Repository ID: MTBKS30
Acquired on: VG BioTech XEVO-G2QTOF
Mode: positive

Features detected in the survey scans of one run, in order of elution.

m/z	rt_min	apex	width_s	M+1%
139.964	0.08	3.4e2	2	-
163.941	0.08	7.4e2	1	-
159.965	0.10	4.3e2	3	-
96.961	0.10	3.9e2	1	-
182.985	0.13	6.0e2	4	-
159.968	0.15	4.3e2	3	-
117.934	0.16	4.6e2	8	-
145.929	0.18	4.8e2	2	-
143.959	0.18	4.9e2	6	-
142.961	0.19	3.3e2	1	-
158.002	0.20	3.6e2	2	-
96.961	0.20	3.1e2	1	-
163.941	0.21	3.7e2	1	-
159.969	0.21	3.1e2	1	-
118.943	0.24	7.2e2	1	-
143.958	0.24	5.1e2	0	10
145.926	0.24	3.1e2	1	-
163.939	0.26	5.5e2	3	-
142.961	0.26	4.0e2	1	-
97.968	0.26	3.5e2	4	-
145.927	0.28	3.4e2	1	-
139.963	0.29	3.4e2	3	-
107.951	0.30	3.4e2	1	-
97.969	0.30	4.3e2	1	-
146.938	0.33	3.1e2	1	-
159.967	0.33	4.1e2	3	-
117.934	0.34	5.4e2	2	-
118.944	0.34	7.5e2	1	-
143.960	0.35	4.4e2	2	-
113.963	0.36	7.1e2	4	-
139.965	0.36	3.1e2	1	-
159.965	0.39	4.1e2	1	-
184.988	0.41	3.3e2	6	-
117.934	0.42	5.5e2	2	-
163.942	0.42	4.7e2	1	-
142.959	0.42	3.6e2	2	-
97.969	0.43	3.1e2	1	-
182.985	0.43	4.6e2	2	-
145.930	0.45	4.9e2	2	-
128.953	0.45	5.6e2	1	-
107.951	0.45	3.8e2	3	-
159.962	0.46	4.0e2	1	-
158.003	0.47	3.2e2	2	-
163.939	0.48	4.8e2	1	-
182.988	0.48	3.8e2	2	-
163.941	0.49	6.7e2	7	-
117.937	0.49	3.6e2	1	-
182.984	0.50	4.6e2	2	11
145.929	0.50	4.5e2	3	-
139.962	0.50	3.2e2	2	-
113.967	0.50	3.1e2	1	-
97.968	0.53	4.2e2	3	-
159.967	0.54	3.7e2	3	-
184.984	0.56	4.4e2	3	-
159.964	0.57	3.4e2	1	-
163.938	0.57	3.7e2	1	-
118.942	0.58	5.0e2	12	-
96.961	0.59	3.6e2	2	-
182.984	0.61	4.8e2	3	-
117.933	0.61	3.8e2	1	-
159.967	0.62	3.6e2	4	-
159.963	0.63	3.2e2	1	-
117.935	0.64	5.4e2	5	-
113.964	0.64	5.1e2	4	-
143.959	0.67	4.4e2	5	-
96.961	0.68	3.5e2	1	-
107.950	0.69	3.1e2	1	-
135.942	0.69	3.6e2	1	-
201.977	0.70	4.6e2	0	-
203.921	0.71	4.1e2	1	-
411.920	0.72	5.0e2	1	-
314.949	0.72	4.4e2	0	-
271.949	0.72	5.2e2	1	-
413.866	0.72	7.0e2	1	-
227.983	0.72	5.2e2	1	-
611.890	0.72	7.5e2	1	-
868.851	0.72	4.0e2	1	-
453.910	0.72	3.9e2	1	-
869.842	0.73	4.2e2	1	-
468.917	0.73	5.5e2	1	-
240.950	0.73	8.1e2	1	-
356.930	0.73	6.8e2	1	-
499.904	0.73	6.6e2	2	-
698.865	0.73	4.6e2	2	-
157.016	0.73	8.3e2	4	-
186.958	0.73	5.3e2	2	-
423.948	0.73	4.1e2	1	-
583.397	0.73	3.8e2	1	-
582.911	0.73	5.9e2	0	-
414.873	0.73	3.5e2	2	-
869.866	0.73	3.5e2	1	-
214.913	0.73	3.2e2	2	-
468.913	0.74	7.1e2	2	-
298.940	0.74	6.5e2	1	-
470.915	0.74	6.0e2	4	-
113.010	0.74	5.9e2	3	-
614.880	0.74	4.8e2	2	-
74.530	0.74	4.8e2	1	-
497.906	0.74	7.8e2	1	-
698.878	0.74	5.3e2	2	-
